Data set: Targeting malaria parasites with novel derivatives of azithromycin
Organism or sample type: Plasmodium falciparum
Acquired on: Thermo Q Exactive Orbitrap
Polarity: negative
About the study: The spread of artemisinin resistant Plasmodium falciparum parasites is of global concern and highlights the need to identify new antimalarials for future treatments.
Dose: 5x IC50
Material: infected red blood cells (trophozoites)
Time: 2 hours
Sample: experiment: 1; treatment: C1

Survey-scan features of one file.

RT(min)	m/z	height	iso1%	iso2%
9.46	674.796	1.1e5	-	-
9.46	599.834	1.1e5	-	-
9.46	702.790	6.8e4	-	-
9.46	451.305	4.5e4	-	-
9.47	341.183	2.6e5	-	-
9.47	736.798	1.0e5	-	-
9.49	643.798	1.0e5	-	-
9.49	170.997	8.2e4	-	-
9.49	866.717	7.9e4	-	-
9.49	163.964	6.7e4	-	-
9.49	906.734	6.3e4	-	-
9.49	277.145	6.1e4	-	-
9.49	417.975	6.0e4	-	-
9.49	630.832	5.3e4	-	-
9.50	844.725	2.4e5	13	-
9.50	244.130	2.1e5	-	-
9.50	610.825	1.3e5	-	-
9.50	157.123	9.8e4	-	-
9.50	769.771	6.6e4	-	-
9.50	661.451	6.4e4	-	-
9.50	508.837	5.8e4	-	-
9.50	158.989	3.8e4	-	-
9.52	495.842	9.6e4	-	-
9.52	122.977	9.2e4	-	-
9.52	420.878	8.2e4	-	-
9.52	112.986	7.9e4	-	-
9.52	746.754	6.8e4	-	-
9.52	325.904	6.3e4	-	-
9.54	860.048	1.1e5	-	-
9.54	100.975	9.3e4	-	-
9.54	184.941	3.6e4	-	-
9.57	1098.653	1.7e5	-	-
9.57	371.219	7.3e4	-	-
9.57	811.760	3.6e4	-	-
9.58	348.388	2.7e5	45	-
9.58	983.671	1.7e5	-	-
9.58	792.245	1.3e5	-	-
9.58	146.980	1.1e5	-	-
9.58	614.802	6.7e4	-	-
9.60	515.850	1.3e5	-	-
9.60	886.726	9.8e4	-	-
9.60	485.854	8.9e4	-	-
9.60	239.140	4.1e4	-	-
9.62	389.877	2.6e5	-	-
9.62	526.835	1.6e5	-	-
9.62	970.689	1.4e5	-	-
9.62	347.134	8.7e4	-	-
9.62	666.780	7.0e4	-	-
9.62	184.985	5.5e4	-	-
9.62	190.955	4.4e4	-	-
9.62	217.083	3.8e4	-	-
9.63	163.994	3.5e4	-	-
9.65	507.836	1.2e5	-	-
9.65	259.130	6.3e4	-	-
9.65	143.035	3.4e4	-	-
9.66	100.002	8.2e4	-	-
9.66	686.282	7.3e4	-	-
9.68	188.911	1.4e5	-	-
9.68	931.693	1.2e5	-	-
9.68	228.894	9.7e4	-	-
9.68	204.064	8.4e4	-	-
9.68	206.918	6.0e4	-	-
9.68	769.771	3.9e4	-	-
9.68	184.940	3.9e4	-	-
9.69	459.147	8.5e4	-	-
9.69	248.054	7.2e4	-	-
9.71	736.797	1.1e5	-	-
9.71	369.116	7.1e4	-	-
9.73	206.047	2.1e5	-	-
9.73	1003.668	1.1e5	-	-
9.73	683.816	8.1e4	-	-
9.73	100.993	7.6e4	-	-
9.73	124.002	3.5e4	-	-
9.74	437.166	2.2e5	-	-
9.74	613.300	1.2e5	-	-
9.74	547.733	1.0e5	-	-
9.74	312.895	5.1e4	-	-
9.74	190.954	3.7e4	-	-
9.74	864.728	3.5e4	-	-
9.76	188.962	9.8e4	-	-
9.76	122.958	9.3e4	-	-
9.76	599.833	8.0e4	-	-
9.76	227.202	4.1e4	-	-
9.76	158.989	3.8e4	-	-
9.77	758.773	1.1e5	-	-
9.77	329.123	7.9e4	-	-
9.77	855.727	4.4e4	-	-
9.79	262.978	8.6e4	-	-
9.79	256.927	4.0e4	-	-
9.81	749.762	1.1e5	-	-
9.81	91.638	4.9e4	-	-
9.82	317.126	1.9e5	-	-
9.82	290.029	1.1e5	-	-
9.82	163.964	8.4e4	-	-
9.82	557.842	4.4e4	-	-
9.82	339.107	4.2e4	-	-
9.82	864.736	4.0e4	-	-
9.84	336.898	2.6e5	-	-
9.84	197.006	1.5e5	-	-
9.84	190.955	9.1e4	-	-
